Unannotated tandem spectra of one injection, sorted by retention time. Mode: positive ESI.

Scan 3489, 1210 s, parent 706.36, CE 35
mz,intensity
606.90,100
611.77,38
655.96,39
658.17,50
671.49,39
680.66,66
682.07,30
683.97,33
689.13,43

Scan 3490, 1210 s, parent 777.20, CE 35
mz,intensity
606.86,100
682.44,43
732.56,30
737.19,41
746.92,34
748.32,61
756.24,34
759.85,79

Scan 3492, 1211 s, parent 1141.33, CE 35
mz,intensity
1011.55,6
1054.48,4
1055.56,6
1081.97,23
1082.63,100
1083.67,41
1122.49,47
1123.60,20

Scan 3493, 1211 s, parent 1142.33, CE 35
mz,intensity
1055.32,5
1082.88,9
1083.51,100
1084.61,31
1123.55,41
1124.62,12

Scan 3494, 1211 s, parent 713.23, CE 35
mz,intensity
239.06,12
251.17,8
258.20,7
332.29,6
346.28,6
364.92,5
378.30,9
395.33,5
425.18,15
495.31,6
501.47,6
514.16,7
532.48,7
567.65,13
581.33,5
590.10,6
606.35,27
608.18,10
624.14,13
631.24,14
639.62,35
645.96,6
671.39,7
684.27,5
691.48,8
693.83,100
695.34,14
699.76,5

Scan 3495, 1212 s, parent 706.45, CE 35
mz,intensity
606.84,100
607.60,58
650.02,34
655.83,25
658.23,44
660.83,44
676.16,33
682.17,31
683.60,48
684.33,27
686.58,26
690.57,27

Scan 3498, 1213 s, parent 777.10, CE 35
mz,intensity
601.36,25
606.99,100
639.22,29
682.19,28
683.23,34
719.06,24
727.42,25
733.55,24
741.59,32
748.35,30
752.11,83
755.63,28
759.17,29
759.96,54
763.97,26

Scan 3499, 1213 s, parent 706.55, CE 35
mz,intensity
607.04,100
611.85,42
631.30,43
658.18,72
669.37,34
680.21,54
682.46,71
684.12,34
690.62,62

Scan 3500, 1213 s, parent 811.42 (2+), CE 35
mz,intensity
665.77,13
666.51,14
680.02,66
680.89,14
722.63,16
723.41,4
727.68,4
728.29,3
736.51,100
737.33,16
788.00,11
788.82,5
793.12,9
793.89,5
994.42,4
1065.38,8
1066.38,6
1164.41,19
1165.38,14
1166.41,3
1221.47,11
1222.43,8
1223.43,4

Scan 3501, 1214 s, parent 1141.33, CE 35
mz,intensity
1011.57,6
1054.43,6
1082.42,100
1083.60,31
1122.51,38
1123.60,18

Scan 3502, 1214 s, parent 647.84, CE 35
mz,intensity
493.52,37
606.57,35
607.28,100
611.83,30
630.48,50
631.22,44
631.93,35

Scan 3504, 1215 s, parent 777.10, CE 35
mz,intensity
593.32,25
606.98,100
682.11,28
714.18,28
718.75,25
730.69,22
736.66,22
740.67,26
748.30,47
751.97,48

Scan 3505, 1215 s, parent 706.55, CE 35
mz,intensity
511.79,20
606.96,100
612.32,20
656.58,21
658.15,51
661.07,31
663.20,20
680.31,28
682.35,45
683.85,54
690.15,21

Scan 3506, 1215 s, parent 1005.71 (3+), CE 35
mz,intensity
914.40,20
926.03,36
926.79,18
936.80,32
939.68,20
945.52,23
950.93,40
954.39,21
958.92,19
959.93,35
963.82,20
965.98,33
969.31,36
971.58,38
974.89,58
976.14,27
979.47,49
980.73,80
981.59,24
982.69,33
984.78,78
985.44,22
988.31,100
1294.07,21
1380.47,21
1417.92,30
1427.00,28
1443.25,18

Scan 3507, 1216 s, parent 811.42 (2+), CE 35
mz,intensity
308.21,3
666.12,23
667.01,5
680.11,70
680.99,14
722.66,15
723.39,5
727.61,5
728.32,3
736.55,100
737.38,19
787.82,6
788.50,12
793.08,7
793.79,5
994.41,5
1065.38,8
1066.36,7
1164.46,21
1165.49,16
1166.60,5
1221.50,10
1222.50,11

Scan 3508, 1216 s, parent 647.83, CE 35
mz,intensity
593.81,81
606.80,100
611.94,93
632.12,56

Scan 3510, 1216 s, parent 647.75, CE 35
mz,intensity
396.47,33
557.41,51
606.99,100
611.96,49
622.22,32
630.80,31
632.16,53

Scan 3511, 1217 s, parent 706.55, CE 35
mz,intensity
396.27,43
606.74,100
607.44,46
611.86,51
655.87,31
658.17,45
663.31,44
668.54,28
672.56,32
675.73,53
682.86,31
684.14,34
685.01,34
686.50,28
688.86,40
690.89,35

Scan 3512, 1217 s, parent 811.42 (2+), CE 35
mz,intensity
308.23,4
439.23,3
666.06,32
666.78,11
680.08,100
680.98,17
722.46,14
723.09,20
727.68,11
728.56,5
736.30,76
737.01,96
737.99,4
787.80,8
788.53,15
793.19,8
794.06,7
994.36,11
995.37,5
1065.40,11
1066.43,7
1067.52,4
1164.50,26
1165.50,24
1166.48,7
1221.48,15
1222.51,14
1223.53,6

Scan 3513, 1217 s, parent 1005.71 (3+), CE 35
mz,intensity
908.54,19
914.96,17
920.19,37
926.05,36
926.65,44
942.80,18
947.17,18
952.01,19
956.90,25
959.62,15
963.54,23
966.79,19
969.40,39
971.63,17
975.13,63
976.34,15
979.37,38
980.70,58
981.53,28
984.66,34
985.28,100
987.74,40
988.58,67
1303.63,16
1371.08,16
1389.17,15
1418.52,19
1427.05,20

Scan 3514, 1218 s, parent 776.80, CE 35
mz,intensity
606.65,77
607.30,89
666.28,46
682.44,70
713.78,83
718.90,87
724.79,46
733.73,47
737.70,47
743.90,100
748.24,88
749.26,73
751.76,81
759.33,49
760.05,78

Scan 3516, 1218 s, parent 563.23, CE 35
mz,intensity
253.23,37
295.20,15
339.44,26
372.21,29
383.04,13
385.06,20
388.32,27
400.31,37
401.09,27
421.49,39
422.48,15
427.11,66
431.90,25
433.23,33
487.32,40
514.95,52
531.90,14
533.65,100
534.43,68
535.75,54
546.53,26
553.75,54

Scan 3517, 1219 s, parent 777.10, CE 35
mz,intensity
600.81,25
606.89,100
607.59,34
682.41,33
702.21,27
702.96,30
709.48,41
718.75,62
732.98,34
736.70,27
737.65,25
744.00,29
748.48,48
751.90,84
757.94,36
759.87,60

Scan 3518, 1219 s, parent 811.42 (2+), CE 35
mz,intensity
308.09,4
456.21,3
666.02,26
666.83,4
671.15,4
680.01,100
680.94,17
722.61,23
723.44,5
727.66,8
728.54,3
736.26,76
736.97,87
788.08,26
788.85,7
792.80,4
793.40,10
794.00,5
994.40,8
995.43,4
1065.44,12
1066.44,8
1164.47,32
1165.49,17
1166.48,8
1221.45,14
1222.45,11
1223.48,4

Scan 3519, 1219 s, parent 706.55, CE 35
mz,intensity
606.68,81
607.38,100
612.00,93
658.42,94
682.33,89
683.32,83
684.38,74
689.26,51

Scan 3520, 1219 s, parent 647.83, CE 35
mz,intensity
606.82,97
607.47,45
611.94,100
632.13,51
633.62,55

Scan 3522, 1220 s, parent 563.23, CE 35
mz,intensity
179.21,20
182.33,23
202.16,18
229.24,18
243.08,14
315.33,21
322.26,49
334.36,25
351.00,47
388.22,29
400.38,34
403.14,40
419.27,25
432.11,21
483.42,12
484.54,53
487.48,8
498.19,13
517.40,46
524.18,67
531.22,13
534.01,100
545.26,37
546.25,10
554.42,26

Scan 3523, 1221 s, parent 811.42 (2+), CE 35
mz,intensity
666.04,24
666.90,4
680.02,67
680.92,14
722.56,18
723.49,5
727.88,10
736.57,100
737.44,15
788.16,19
793.13,9
793.82,3
994.42,5
1065.43,9
1066.38,6
1164.43,18
1165.45,14
1166.43,5
1221.49,11
1222.47,9
1223.46,3

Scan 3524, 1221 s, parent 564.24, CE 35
mz,intensity
198.09,25
259.83,12
320.15,18
349.69,38
398.12,33
400.73,14
401.72,9
408.49,10
425.33,31
459.76,21
466.52,14
476.64,24
482.25,28
500.93,40
515.47,17
517.97,61
520.17,16
526.68,13
528.34,11
534.58,65
535.26,22
536.42,21
538.58,11
541.87,100
542.51,11
545.28,11
546.00,27
547.86,47

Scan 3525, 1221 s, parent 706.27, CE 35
mz,intensity
593.51,24
607.01,100
611.91,37
631.52,22
656.12,25
657.93,34
660.86,23
668.76,23
672.02,28
683.99,31
686.74,25
690.79,29

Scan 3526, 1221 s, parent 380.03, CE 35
mz,intensity
309.98,7
311.20,37
312.00,100

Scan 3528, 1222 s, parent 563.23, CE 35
mz,intensity
208.51,33
313.15,20
336.40,7
340.12,31
341.58,12
387.18,21
401.61,31
415.27,22
434.14,12
446.01,21
461.05,17
469.87,11
490.11,11
505.29,25
508.68,19
518.17,20
534.07,100
545.18,15
552.15,34
554.32,35

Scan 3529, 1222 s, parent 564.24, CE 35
mz,intensity
193.26,15
268.11,18
294.35,16
330.44,15
346.32,6
351.24,7
355.57,9
357.21,8
369.19,35
381.66,22
402.36,18
417.09,22
422.18,15
435.07,8
456.05,8
466.12,38
499.97,12
503.46,98
518.29,7
531.75,27
534.89,55
541.61,100
542.45,61
543.48,30
546.11,40
547.49,27
552.34,32

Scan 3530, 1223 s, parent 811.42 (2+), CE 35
mz,intensity
666.07,25
666.94,4
679.79,31
680.47,38
722.64,21
723.38,3
727.55,5
736.56,100
737.46,15
787.98,12
788.63,7
793.05,9
794.00,4
994.37,5
995.38,3
1065.46,9
1066.43,7
1164.47,20
1165.50,15
1166.57,3
1221.48,10
1222.50,8

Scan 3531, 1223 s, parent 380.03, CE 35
mz,intensity
310.15,7
311.13,21
311.98,100

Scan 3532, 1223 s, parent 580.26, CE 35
mz,intensity
185.20,6
195.18,49
196.25,7
258.25,5
264.95,11
271.33,11
335.26,23
338.34,6
366.35,28
367.37,100
368.36,58
381.23,6
385.59,16
418.19,16
419.38,10
435.98,8
451.53,28
500.69,7
505.44,7
529.14,14
532.78,8
546.94,34
547.71,31
548.51,67
550.65,22
551.38,9
563.82,11
570.54,41

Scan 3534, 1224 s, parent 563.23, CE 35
mz,intensity
191.17,22
211.12,36
225.04,22
232.15,27
315.53,23
320.43,28
339.31,21
392.29,45
401.49,38
431.26,42
434.26,58
456.25,100
461.85,42
462.54,56
473.99,32
475.83,80
491.36,27
496.99,32
499.19,24
528.45,29
530.18,18
531.25,65
535.38,36
543.07,28
544.75,33
545.46,20
551.31,65
553.89,38

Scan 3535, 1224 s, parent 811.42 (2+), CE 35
mz,intensity
308.15,4
666.08,23
666.90,5
679.78,34
680.41,50
722.28,10
722.97,16
727.54,4
728.23,3
736.56,100
737.39,26
788.11,13
788.88,5
793.11,6
793.91,3
994.38,4
995.32,4
1065.39,9
1066.43,7
1164.42,20
1165.46,16
1166.50,5
1221.49,10
1222.49,10
1223.52,4

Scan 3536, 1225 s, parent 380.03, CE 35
mz,intensity
310.14,12
311.20,41
311.99,100

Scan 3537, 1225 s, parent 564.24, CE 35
mz,intensity
163.18,24
203.22,24
213.17,13
247.02,8
291.97,22
318.20,12
342.52,13
348.96,11
382.46,28
399.51,38
413.05,13
419.10,11
435.25,22
447.79,48
476.70,44
485.92,33
494.78,50
504.35,20
511.11,36
528.48,20
534.72,100
535.61,9
536.80,19
538.72,94
541.52,78
546.19,54
547.38,18
555.16,11

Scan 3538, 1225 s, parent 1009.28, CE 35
mz,intensity
331.24,15
332.23,34
339.09,35
347.28,100
489.28,7
509.03,34
611.41,21
671.12,14
771.94,6
802.26,18
809.20,14
814.42,9
828.15,9
846.64,27
859.49,13
869.76,9
872.07,6
913.18,19
920.18,6
934.20,19
940.54,7
958.08,36
961.20,26
964.57,35
967.36,9
973.24,13
978.15,16
990.19,19

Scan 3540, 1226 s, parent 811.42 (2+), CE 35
mz,intensity
666.06,20
666.92,5
679.71,34
680.44,37
722.54,20
723.37,3
728.01,5
736.56,100
737.45,16
788.05,14
793.54,8
994.44,3
995.39,4
1065.50,9
1066.46,4
1164.46,21
1165.48,12
1166.48,4
1221.45,9
1222.44,8

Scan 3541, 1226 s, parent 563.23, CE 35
mz,intensity
225.23,5
307.61,8
317.22,24
357.18,5
359.43,4
395.07,7
400.34,18
423.64,9
428.60,12
432.27,10
433.60,9
441.02,10
457.01,4
475.66,20
484.23,14
488.79,18
497.19,5
519.11,11
521.20,3
524.10,17
533.04,19
534.25,100
535.12,12
545.29,7
554.23,8

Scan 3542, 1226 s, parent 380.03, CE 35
mz,intensity
310.06,10
310.99,31
311.95,100

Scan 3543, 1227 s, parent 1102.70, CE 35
mz,intensity
339.16,6
357.11,4
372.16,4
485.25,12
486.21,21
487.26,7
504.36,5
505.22,5
607.28,6
608.27,12
647.37,19
648.38,23
665.22,78
666.32,100
746.16,6
835.31,3
892.33,8
893.34,7
971.49,5
988.49,4
989.44,3
1043.55,4
1044.46,23
1084.05,12
1084.66,33

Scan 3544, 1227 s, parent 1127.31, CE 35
mz,intensity
996.73,4
997.66,5
1067.59,15
1068.56,100
1069.65,23
1098.70,6
1108.58,25
1109.23,8
1109.90,7

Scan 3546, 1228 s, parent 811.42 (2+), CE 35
mz,intensity
308.24,4
665.87,12
666.50,20
680.07,70
680.95,10
722.29,8
723.06,12
727.60,7
736.55,100
737.44,19
787.79,7
788.55,8
792.97,8
793.85,4
994.33,4
995.37,4
1065.42,10
1066.43,5
1164.45,21
1165.47,16
1166.51,5
1221.51,10
1222.49,8
1223.47,3

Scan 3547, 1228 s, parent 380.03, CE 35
mz,intensity
310.00,9
311.09,38
311.95,100

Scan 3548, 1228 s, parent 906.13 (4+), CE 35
mz,intensity
873.59,6
874.21,6
877.79,8
1016.61,7
1038.80,6
1040.14,7
1045.85,8
1082.07,19
1082.88,9
1088.42,58
1089.26,7
1110.25,7
1112.07,9
1115.39,48
1120.65,9
1121.41,100
1122.38,8
1126.40,8
1132.02,11
1132.71,8
1146.91,7
1153.53,8
1157.07,9
1159.73,7
1164.61,9
1165.59,11
1170.12,20
1171.08,9

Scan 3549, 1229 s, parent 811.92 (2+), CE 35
mz,intensity
308.13,5
658.07,3
666.24,24
667.02,9
671.91,3
680.18,74
680.95,38
722.84,22
723.59,8
727.73,4
728.53,5
736.74,100
737.44,60
788.58,24
793.64,17
994.47,4
995.52,5
1065.33,5
1066.39,11
1067.44,6
1137.50,3
1164.58,13
1165.48,24
1166.45,12
1221.60,6
1222.49,16
1223.51,7

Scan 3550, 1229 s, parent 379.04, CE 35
mz,intensity
310.03,64
310.95,100

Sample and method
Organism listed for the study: Spinacia oleracea
MS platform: LTQ-FT (Thermo Fisher Scientific)
Sample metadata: tissue: leaf; organism: Spinacia oleracea; cultivar: Wasesaradaakari
